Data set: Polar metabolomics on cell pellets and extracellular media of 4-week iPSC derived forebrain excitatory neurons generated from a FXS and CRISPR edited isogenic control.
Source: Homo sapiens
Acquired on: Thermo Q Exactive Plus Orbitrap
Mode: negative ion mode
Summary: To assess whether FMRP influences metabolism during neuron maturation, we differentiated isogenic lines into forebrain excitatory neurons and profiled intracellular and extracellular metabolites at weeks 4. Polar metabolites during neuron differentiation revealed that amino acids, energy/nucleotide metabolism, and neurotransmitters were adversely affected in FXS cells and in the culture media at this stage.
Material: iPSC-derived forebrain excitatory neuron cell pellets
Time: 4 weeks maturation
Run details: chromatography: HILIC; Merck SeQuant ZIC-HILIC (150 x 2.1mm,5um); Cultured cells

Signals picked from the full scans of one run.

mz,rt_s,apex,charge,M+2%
282.112,149,5.9e4,-,-
240.100,149,5.8e4,-,-
135.039,151,2.0e5,-,-
131.070,151,1.8e5,-,-
76.003,151,1.4e5,-,-
125.071,151,7.0e4,-,-
125.023,151,6.4e4,-,-
362.110,151,6.2e4,-,-
460.063,151,5.7e4,-,-
94.003,152,2.2e5,-,-
135.055,152,2.1e5,-,-
138.030,152,1.6e5,-,-
120.019,152,1.4e5,-,-
123.044,152,1.4e5,-,-
107.037,152,1.1e5,-,-
176.057,152,9.9e4,-,-
130.050,152,8.8e4,-,-
126.030,152,8.6e4,-,-
100.003,152,8.3e4,-,-
155.045,152,6.2e4,-,-
227.107,152,6.0e4,-,-
117.020,154,1.6e5,-,-
162.078,154,1.5e5,-,-
199.073,154,1.0e5,-,-
162.030,154,9.4e4,-,-
170.046,154,9.1e4,-,-
182.047,154,9.0e4,-,-
122.071,154,9.0e4,-,-
240.089,154,8.5e4,-,-
207.139,154,7.8e4,-,-
132.039,154,7.4e4,-,-
251.105,154,7.1e4,-,-
121.059,154,5.8e4,-,-
135.039,157,1.5e5,-,-
141.055,158,5.7e4,-,-
204.089,160,4.5e5,-,-
115.050,160,1.1e5,-,-
104.024,160,8.9e4,-,-
108.044,160,8.4e4,-,-
150.001,160,7.6e4,-,-
96.044,160,7.5e4,-,-
79.029,160,7.1e4,-,-
108.032,160,5.7e4,-,-
143.070,161,2.3e5,-,-
107.049,161,1.5e5,-,-
167.057,161,1.0e5,-,-
164.115,161,8.1e4,-,-
73.016,161,7.6e4,-,-
201.089,161,6.6e4,-,-
106.048,161,6.1e4,-,-
76.987,161,6.1e4,-,-
118.004,161,5.9e4,-,-
144.019,161,5.8e4,-,-
126.019,162,7.6e4,-,-
399.127,162,7.2e4,-,-
153.066,162,6.0e4,-,-
336.132,162,6.0e4,-,-
140.034,162,5.5e4,-,-
149.000,164,1.5e5,-,-
121.059,165,6.0e4,-,-
188.092,167,2.5e5,-,-
165.978,167,1.1e5,-,-
115.029,167,8.1e4,-,-
93.000,167,8.1e4,-,-
74.989,167,7.2e4,-,-
149.071,167,5.9e4,-,-
218.068,167,5.8e4,-,-
219.088,167,5.6e4,-,-
454.318,167,1.5e5,-,-
102.063,168,4.1e5,-,-
97.065,168,1.6e5,-,-
84.027,168,7.6e4,-,-
115.014,168,7.6e4,-,-
76.987,168,7.2e4,-,-
190.061,168,5.9e4,-,-
139.006,170,6.1e4,-,-
143.035,170,5.7e4,-,-
207.088,170,5.5e4,-,-
80.010,173,9.0e4,-,-
204.124,174,1.5e5,-,-
107.037,174,1.0e5,-,-
94.040,174,8.9e4,-,-
187.073,174,6.8e4,-,-
137.071,174,6.6e4,-,-
143.035,174,6.4e4,-,-
266.116,174,6.1e4,-,-
93.045,174,6.1e4,-,-
172.070,174,5.7e4,-,-
227.104,174,5.7e4,-,-
132.039,174,5.6e4,-,-
100.945,176,2.7e5,-,-
180.015,176,8.1e4,-,-
126.055,176,7.0e4,-,-
209.045,176,5.7e4,-,-
124.062,177,7.0e4,-,-
121.024,177,6.3e4,-,-
168.049,177,6.2e4,-,-
121.032,178,5.8e4,-,-
147.047,180,7.5e4,-,-
194.104,181,3.4e5,-,-
132.048,181,1.4e5,-,-
223.103,181,6.0e4,-,-
211.073,183,7.6e4,-,-
79.029,183,6.2e4,-,-
121.024,183,6.1e4,-,-
133.086,184,1.1e5,-,-
121.033,184,7.3e4,-,-
133.991,184,5.9e4,-,-
78.985,186,1.3e5,-,-
176.020,186,6.6e4,-,-
129.935,189,6.1e4,-,-
79.956,190,9.2e4,-,-
136.014,190,7.1e4,-,-
86.939,191,8.2e4,-,-
106.048,191,6.2e4,-,-
96.044,191,5.5e4,-,-
206.163,193,5.8e4,-,-
524.208,193,6.0e4,1,-
130.929,194,4.3e5,-,-
116.927,194,1.9e5,-,-
84.942,196,4.7e5,-,-
117.055,196,2.5e5,-,-
206.046,197,6.8e4,-,-
152.985,197,5.5e4,-,-
139.075,200,1.7e5,-,-
176.038,202,3.0e5,-,-
99.008,202,2.1e5,-,-
162.959,202,1.6e5,-,-
186.113,202,8.7e4,-,-
124.990,202,6.6e4,-,-
228.932,203,8.8e4,-,-
153.981,204,1.4e5,-,-
248.080,204,8.4e4,-,-
167.979,206,1.9e5,-,-
144.066,206,1.2e5,-,-
121.040,207,4.0e5,-,-
108.019,207,2.8e5,-,-
184.062,207,1.9e5,-,-
228.089,207,1.5e5,-,-
135.030,207,1.4e5,-,-
120.019,207,1.4e5,-,-
93.045,207,1.3e5,-,-
117.020,207,1.3e5,-,-
160.062,207,1.3e5,-,-
132.019,207,1.3e5,-,-
98.035,207,1.1e5,-,-
146.054,207,1.0e5,-,-
182.046,207,9.3e4,-,-
84.027,207,9.0e4,-,-
76.987,207,8.8e4,-,-
176.057,207,8.7e4,-,-
137.046,207,8.3e4,-,-
226.073,207,7.4e4,-,-
94.040,207,7.4e4,-,-
153.030,207,7.3e4,-,-
190.062,207,6.5e4,-,-
97.003,207,6.4e4,-,-
149.082,207,6.2e4,-,-
126.030,207,6.1e4,-,-
119.034,207,6.0e4,-,-
143.035,207,5.9e4,-,-
212.057,207,5.8e4,-,-
158.054,207,5.6e4,-,-
189.041,207,5.6e4,-,-
149.054,207,5.5e4,-,-
257.116,208,6.0e4,-,-
176.082,209,1.1e5,-,-
237.089,209,1.1e5,-,-
223.073,209,7.0e4,-,-
96.044,209,6.1e4,-,-
170.046,209,6.0e4,-,-
108.032,209,5.5e4,-,-
122.966,210,9.2e4,-,-
140.034,210,5.6e4,-,-
143.034,212,6.5e4,-,-
72.008,213,5.6e4,-,-
88.047,215,9.1e4,-,-
133.991,216,4.2e5,-,-
224.104,218,2.7e5,-,-
119.070,219,1.1e5,-,-
150.055,220,1.7e5,-,-
155.070,220,1.6e5,-,-
166.050,220,1.2e5,-,-
227.108,220,8.6e4,-,-
85.028,222,4.4e5,-,-
152.001,222,1.1e5,-,-
174.076,225,2.4e5,-,-
182.046,226,8.1e4,-,-
126.952,226,6.9e4,-,-
136.039,226,6.3e4,-,-
138.055,226,6.3e4,-,-
155.035,228,1.5e5,-,-
191.082,228,1.4e5,-,-
159.030,228,1.3e5,-,-
211.073,228,1.2e5,-,-
239.105,228,1.1e5,-,-
237.089,228,1.0e5,-,-
205.073,228,9.9e4,-,-
115.029,228,9.8e4,-,-
172.051,228,8.4e4,-,-
